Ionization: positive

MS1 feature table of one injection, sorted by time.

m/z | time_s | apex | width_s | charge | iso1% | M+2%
765.524 | 106 | 9.1e4 | 11 | - | - | -
738.506 | 106 | 6.2e4 | 9 | - | - | -
544.340 | 107 | 2.1e5 | 24 | - | - | -
163.075 | 107 | 2.0e5 | 42 | - | - | -
163.133 | 107 | 1.6e5 | 36 | - | - | -
217.107 | 107 | 1.4e5 | 63 | - | - | -
415.211 | 107 | 1.3e5 | 38 | - | - | -
123.080 | 107 | 1.1e5 | 38 | - | - | -
792.626 | 107 | 8.0e4 | 12 | - | - | -
811.667 | 109 | 3.5e5 | 48 | - | - | -
87.734 | 109 | 2.9e5 | 9 | - | - | -
523.359 | 109 | 2.6e5 | 30 | - | - | -
89.953 | 109 | 2.6e5 | 8 | - | - | -
420.318 | 109 | 1.2e5 | 45 | - | - | -
510.392 | 109 | 1.2e5 | 24 | - | - | -
508.376 | 109 | 1.1e5 | 27 | - | - | -
482.360 | 109 | 1.1e5 | 33 | - | - | -
480.345 | 109 | 9.4e4 | 12 | - | - | -
88.400 | 109 | 6.8e4 | 12 | - | - | -
810.679 | 112 | 1.3e5 | 38 | - | - | -
241.154 | 112 | 8.1e4 | 54 | - | - | -
85.505 | 113 | 5.4e4 | 11 | - | - | -
476.306 | 115 | 1.2e5 | 8 | - | - | -
78.285 | 115 | 1.2e5 | 26 | - | - | -
371.315 | 115 | 9.5e4 | 51 | - | - | -
90.091 | 115 | 6.2e4 | 9 | - | - | -
83.617 | 115 | 6.0e4 | 12 | - | - | -
823.602 | 116 | 1.2e5 | 33 | - | - | -
89.618 | 116 | 9.3e4 | 18 | - | - | -
75.055 | 116 | 8.5e4 | 72 | - | - | -
123.100 | 116 | 7.4e4 | 72 | - | - | -
841.575 | 118 | 1.0e5 | 11 | - | - | -
229.199 | 118 | 9.7e4 | 90 | - | - | -
87.734 | 119 | 3.2e5 | 9 | - | - | -
365.095 | 119 | 3.1e5 | 23 | - | - | -
280.136 | 119 | 2.7e5 | 26 | - | - | -
79.840 | 119 | 1.7e5 | 8 | - | - | -
461.358 | 119 | 1.5e5 | 14 | - | - | -
388.254 | 119 | 1.3e5 | 9 | - | - | -
85.398 | 119 | 1.3e5 | 20 | - | - | -
783.605 | 119 | 1.2e5 | 17 | - | - | -
85.394 | 119 | 1.1e5 | 24 | - | - | -
91.054 | 119 | 1.1e5 | 27 | - | - | -
88.288 | 119 | 9.8e4 | 17 | - | - | -
577.519 | 119 | 7.7e4 | 8 | - | - | -
101.071 | 119 | 7.3e4 | 36 | - | - | -
83.062 | 119 | 6.1e4 | 14 | - | - | -
776.641 | 121 | 2.3e5 | 54 | - | - | -
692.521 | 121 | 1.1e5 | 14 | - | - | -
898.723 | 121 | 6.9e4 | 6 | - | - | -
894.691 | 121 | 6.4e4 | 17 | - | - | -
702.539 | 124 | 1.4e5 | 35 | - | - | -
177.074 | 124 | 9.9e4 | 18 | - | - | -
842.587 | 124 | 7.5e4 | 17 | - | - | -
220.133 | 124 | 6.7e4 | 11 | - | - | -
399.358 | 124 | 6.6e4 | 12 | - | - | -
309.126 | 125 | 1.1e5 | 32 | - | - | -
282.279 | 125 | 9.1e4 | 11 | - | - | -
78.503 | 125 | 7.4e4 | 11 | - | - | -
313.175 | 125 | 6.9e4 | 35 | - | - | -
393.159 | 127 | 3.0e5 | 35 | - | - | -
79.841 | 127 | 1.1e5 | 15 | - | - | -
312.114 | 127 | 9.1e4 | 17 | - | - | -
297.217 | 127 | 8.9e4 | 9 | - | - | -
366.098 | 127 | 8.7e4 | 9 | - | - | -
155.107 | 127 | 8.2e4 | 33 | - | - | -
760.641 | 127 | 7.8e4 | 24 | - | - | -
288.289 | 127 | 7.7e4 | 27 | - | - | -
92.508 | 127 | 6.1e4 | 8 | - | - | -
309.227 | 129 | 1.3e5 | 44 | - | - | -
162.039 | 129 | 1.0e5 | 24 | - | - | -
207.159 | 129 | 9.2e4 | 32 | - | - | -
123.092 | 129 | 8.2e4 | 39 | - | - | -
866.588 | 129 | 7.8e4 | 12 | - | - | -
180.175 | 129 | 7.7e4 | 14 | - | - | -
717.525 | 129 | 7.0e4 | 11 | - | - | -
184.133 | 129 | 5.8e4 | 30 | - | - | -
296.131 | 130 | 2.7e5 | 45 | - | - | -
815.692 | 130 | 2.1e5 | 41 | - | - | -
352.132 | 130 | 1.9e5 | 38 | - | - | -
274.274 | 130 | 1.9e5 | 42 | - | - | -
344.227 | 130 | 1.4e5 | 32 | - | - | -
517.168 | 130 | 1.2e5 | 32 | - | - | -
357.087 | 130 | 1.2e5 | 39 | - | - | -
388.254 | 130 | 1.0e5 | 15 | - | - | -
239.212 | 130 | 9.0e4 | 17 | - | - | -
343.295 | 132 | 1.2e5 | 18 | - | - | -
198.185 | 132 | 1.1e5 | 42 | - | - | -
247.088 | 132 | 8.1e4 | 18 | - | - | -
777.558 | 132 | 5.9e4 | 9 | - | - | -
245.194 | 133 | 2.0e5 | 30 | - | - | -
158.139 | 133 | 1.2e5 | 21 | - | - | -
599.221 | 133 | 8.4e4 | 26 | - | - | -
240.143 | 133 | 5.5e4 | 23 | - | - | -
484.147 | 135 | 3.3e5 | 32 | - | - | -
251.175 | 135 | 2.4e5 | 29 | - | - | -
499.145 | 135 | 2.0e5 | 27 | - | - | -
302.243 | 135 | 1.8e5 | 18 | - | - | -
180.102 | 135 | 1.6e5 | 33 | - | - | -
225.196 | 135 | 1.4e5 | 41 | - | - | -
243.206 | 135 | 1.4e5 | 35 | - | - | -
536.166 | 135 | 1.4e5 | 259 | - | - | -
237.169 | 135 | 1.3e5 | 38 | - | - | -
148.061 | 135 | 1.3e5 | 29 | - | - | -
583.226 | 135 | 1.1e5 | 30 | - | - | -
91.054 | 135 | 1.1e5 | 15 | - | - | -
818.638 | 135 | 1.0e5 | 9 | - | - | -
441.332 | 135 | 9.8e4 | 32 | - | - | -
207.124 | 135 | 9.7e4 | 129 | - | - | -
183.102 | 135 | 7.0e4 | 20 | - | - | -
269.099 | 135 | 7.0e4 | 29 | - | - | -
214.180 | 135 | 6.0e4 | 15 | - | - | -
300.289 | 136 | 1.5e5 | 48 | - | - | -
230.175 | 136 | 1.3e5 | 26 | - | - | -
758.597 | 136 | 1.2e5 | 12 | - | - | -
216.196 | 136 | 1.1e5 | 21 | - | - | -
972.732 | 136 | 1.0e5 | 29 | - | - | -
469.119 | 136 | 9.2e4 | 24 | - | - | -
125.090 | 136 | 8.3e4 | 38 | - | - | -
457.147 | 138 | 3.0e5 | 26 | - | - | -
302.196 | 138 | 2.6e5 | 23 | - | - | -
193.144 | 138 | 1.9e5 | 27 | - | - | -
456.151 | 138 | 1.3e5 | 24 | - | - | -
505.097 | 138 | 1.2e5 | 27 | - | - | -
246.242 | 138 | 8.3e4 | 15 | - | - | -
239.149 | 139 | 5.2e5 | 38 | - | - | -
221.170 | 139 | 3.5e5 | 42 | - | - | -
212.164 | 139 | 2.0e5 | 24 | - | - | -
310.248 | 139 | 2.0e5 | 24 | - | - | -
555.044 | 139 | 8.0e4 | 17 | - | - | -
445.075 | 141 | 3.2e5 | 35 | - | - | -
183.076 | 141 | 2.1e5 | 36 | - | - | -
539.201 | 141 | 1.2e5 | 23 | - | - | -
183.149 | 141 | 9.9e4 | 29 | - | - | -
481.147 | 141 | 8.9e4 | 14 | - | - | -
248.170 | 141 | 8.9e4 | 86 | - | - | -
224.128 | 141 | 7.3e4 | 59 | - | - | -
445.055 | 141 | 6.5e4 | 17 | - | - | -
274.092 | 141 | 6.0e4 | 12 | - | - | -
254.087 | 142 | 3.3e5 | 23 | - | - | -
523.205 | 142 | 2.9e5 | 23 | 1 | 19 | -
465.152 | 142 | 2.6e5 | 23 | - | - | -
256.175 | 142 | 1.9e5 | 26 | - | - | -
192.159 | 142 | 1.9e5 | 27 | - | - | -
428.084 | 142 | 1.6e5 | 36 | - | - | -
196.097 | 142 | 1.3e5 | 36 | - | - | -
198.149 | 142 | 1.3e5 | 32 | - | - | -
197.045 | 142 | 1.3e5 | 23 | - | - | -
501.145 | 142 | 9.1e4 | 30 | - | - | -
522.209 | 142 | 8.2e4 | 14 | - | - | -
451.063 | 142 | 8.1e4 | 32 | - | - | -
283.175 | 142 | 7.5e4 | 26 | - | - | -
464.155 | 142 | 7.5e4 | 17 | - | - | -
458.150 | 142 | 6.8e4 | 24 | - | - | -
412.125 | 142 | 6.5e4 | 18 | - | - | -
461.050 | 142 | 6.4e4 | 15 | - | - | -
284.294 | 142 | 6.1e4 | 33 | - | - | -
111.055 | 142 | 5.5e4 | 11 | - | - | -
444.079 | 144 | 9.4e4 | 32 | - | - | -
305.250 | 145 | 1.3e5 | 33 | - | - | -
400.243 | 145 | 1.2e5 | 63 | - | - | -
240.152 | 145 | 6.4e4 | 23 | - | - | -
86.060 | 145 | 5.9e4 | 12 | - | - | -
185.056 | 147 | 2.9e5 | 35 | - | - | -
510.162 | 147 | 1.3e5 | 33 | - | - | -
215.066 | 147 | 1.2e5 | 121 | - | - | -
276.071 | 147 | 9.4e4 | 48 | - | - | -
526.158 | 147 | 6.5e4 | 20 | - | - | -
244.081 | 148 | 2.6e5 | 32 | - | - | -
215.055 | 148 | 1.3e5 | 30 | - | - | -
255.061 | 150 | 4.5e5 | 27 | - | - | -
114.091 | 150 | 2.6e5 | 33 | - | - | -
543.184 | 150 | 1.8e5 | 50 | - | - | -
600.241 | 150 | 1.7e5 | 51 | - | - | -
198.087 | 150 | 1.6e5 | 30 | - | - | -
212.149 | 150 | 1.5e5 | 33 | - | - | -
139.123 | 150 | 1.1e5 | 42 | - | - | -
556.167 | 150 | 1.1e5 | 81 | - | - | -
588.194 | 150 | 7.6e4 | 36 | - | - | -
177.112 | 150 | 5.3e4 | 15 | - | - | -
141.066 | 151 | 2.3e5 | 40 | - | - | -
508.116 | 151 | 2.2e5 | 40 | - | - | -
272.087 | 151 | 1.7e5 | 32 | - | - | -
495.131 | 151 | 1.1e5 | 50 | - | - | -
175.071 | 151 | 1.1e5 | 20 | - | - | -
227.066 | 151 | 7.3e4 | 17 | - | - | -
528.154 | 151 | 7.0e4 | 18 | - | - | -
228.123 | 151 | 5.9e4 | 30 | - | - | -
506.116 | 153 | 2.6e5 | 45 | - | - | -
138.091 | 153 | 2.5e5 | 37 | - | - | -
270.108 | 153 | 2.0e5 | 33 | - | - | -
574.104 | 153 | 1.2e5 | 50 | - | - | -
483.150 | 153 | 5.0e4 | 12 | - | - | -
451.124 | 154 | 1.8e5 | 62 | - | - | -
545.069 | 154 | 1.2e5 | 51 | - | - | -
457.076 | 154 | 9.9e4 | 45 | - | - | -
181.026 | 154 | 9.9e4 | 28 | - | - | -
470.096 | 154 | 8.2e4 | 43 | - | - | -
115.050 | 154 | 7.8e4 | 75 | - | - | -
573.109 | 154 | 6.9e4 | 23 | - | - | -
